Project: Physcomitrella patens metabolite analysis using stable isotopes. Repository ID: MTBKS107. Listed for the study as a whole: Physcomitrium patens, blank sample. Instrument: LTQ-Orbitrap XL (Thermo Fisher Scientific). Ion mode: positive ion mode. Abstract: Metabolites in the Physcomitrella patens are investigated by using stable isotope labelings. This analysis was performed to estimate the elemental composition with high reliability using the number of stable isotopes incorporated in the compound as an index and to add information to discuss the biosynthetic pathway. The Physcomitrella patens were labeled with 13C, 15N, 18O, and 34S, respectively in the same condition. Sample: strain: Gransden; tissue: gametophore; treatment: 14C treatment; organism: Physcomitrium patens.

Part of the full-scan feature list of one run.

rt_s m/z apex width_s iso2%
1343 341.159 3.0e5 11 -
1343 401.211 2.9e5 18 -
1343 1201.589 2.2e5 11 -
1343 315.180 2.0e5 12 -
1343 187.060 1.6e5 13 -
1343 343.166 1.5e5 12 -
1343 234.060 1.4e5 11 -
1345 635.271 9.0e5 21 -
1345 383.201 2.3e5 12 -
1345 472.230 1.6e5 20 -
1345 316.183 1.6e5 12 -
1345 433.149 1.5e5 16 -
1345 434.151 1.5e5 18 26
1347 471.226 2.5e5 18 -
1347 388.223 1.6e5 9 -
1347 288.290 1.5e5 11 -
1348 351.201 3.6e5 52 -
1348 352.205 2.7e5 52 -
1348 417.234 2.0e5 16 -
1348 432.150 1.7e5 11 -
1348 333.191 1.7e5 35 -
1348 334.194 1.6e5 18 20
1350 364.223 3.9e5 9 -
1350 722.303 2.5e5 17 -
1350 365.226 2.2e5 9 -
1350 723.306 2.1e5 17 -
1350 724.310 2.0e5 17 -
1350 725.313 2.0e5 17 48
1354 438.197 1.8e5 13 -
1354 439.200 1.6e5 11 -
1354 637.250 1.5e5 17 -
1356 605.260 4.8e5 10 -
1356 403.160 2.4e5 10 -
1356 404.163 2.2e5 10 -
1356 607.267 2.1e5 8 -
1358 324.227 5.9e5 10 -
1358 393.175 5.6e5 10 -
1358 394.179 5.3e5 10 -
1358 145.122 3.6e5 10 -
1358 325.230 3.0e5 10 -
1358 395.182 2.4e5 11 -
1358 411.205 1.8e5 11 -
1358 326.234 1.6e5 10 -
1360 476.220 2.1e5 10 -
1360 475.217 1.8e5 10 -
1362 808.408 5.6e5 9 41
1362 441.252 5.1e5 9 -
1362 249.060 4.5e5 9 -
1362 250.064 3.4e5 11 -
1362 446.174 3.4e5 9 -
1362 442.256 3.0e5 9 -
1362 445.170 2.7e5 11 -
1362 447.177 2.5e5 9 -
1362 401.211 1.9e5 9 -
1364 461.175 2.1e5 9 -
1364 251.067 1.7e5 11 -
1364 462.178 1.7e5 9 -
1364 460.171 1.5e5 9 -
1365 181.122 8.0e5 8 -
1365 182.126 7.3e5 6 -
1367 183.129 5.0e5 11 -
1367 184.132 2.3e5 11 -
1369 404.155 2.0e5 8 -
1369 405.158 2.0e5 8 -
1371 384.187 7.6e5 9 -
1371 367.160 6.4e5 9 -
1371 385.190 5.9e5 9 -
1371 368.163 5.1e5 9 -
1371 386.193 3.5e5 9 14
1371 349.149 3.2e5 9 -
1371 369.167 2.8e5 9 11
1371 203.121 2.0e5 10 -
1373 145.122 5.5e5 7 -
1373 350.153 2.5e5 9 -
1373 639.285 2.3e5 14 38
1373 351.156 1.5e5 9 -
1375 406.188 2.7e5 8 -
1375 405.185 2.6e5 8 -
1375 407.192 2.1e5 8 -
1375 404.182 1.7e5 8 -
1376 145.122 9.2e5 8 -
1376 440.240 6.4e5 8 12
1376 469.211 2.3e5 10 -
1378 786.348 4.5e5 6 -
1378 375.165 4.4e5 10 -
1378 376.168 3.9e5 10 -
1378 787.350 3.7e5 6 37
1378 803.374 2.7e5 8 -
1378 804.376 2.3e5 8 -
1378 785.344 2.3e5 6 -
1378 468.208 2.1e5 10 -
1378 377.172 1.8e5 10 -
1378 127.112 1.6e5 11 -
1378 751.330 1.5e5 8 -
1378 357.155 1.5e5 10 -
1379 750.326 1.8e5 8 -
1379 749.323 1.6e5 8 -
1379 752.333 1.5e5 8 -
1381 723.307 1.7e5 9 -
1381 377.144 1.5e5 9 -
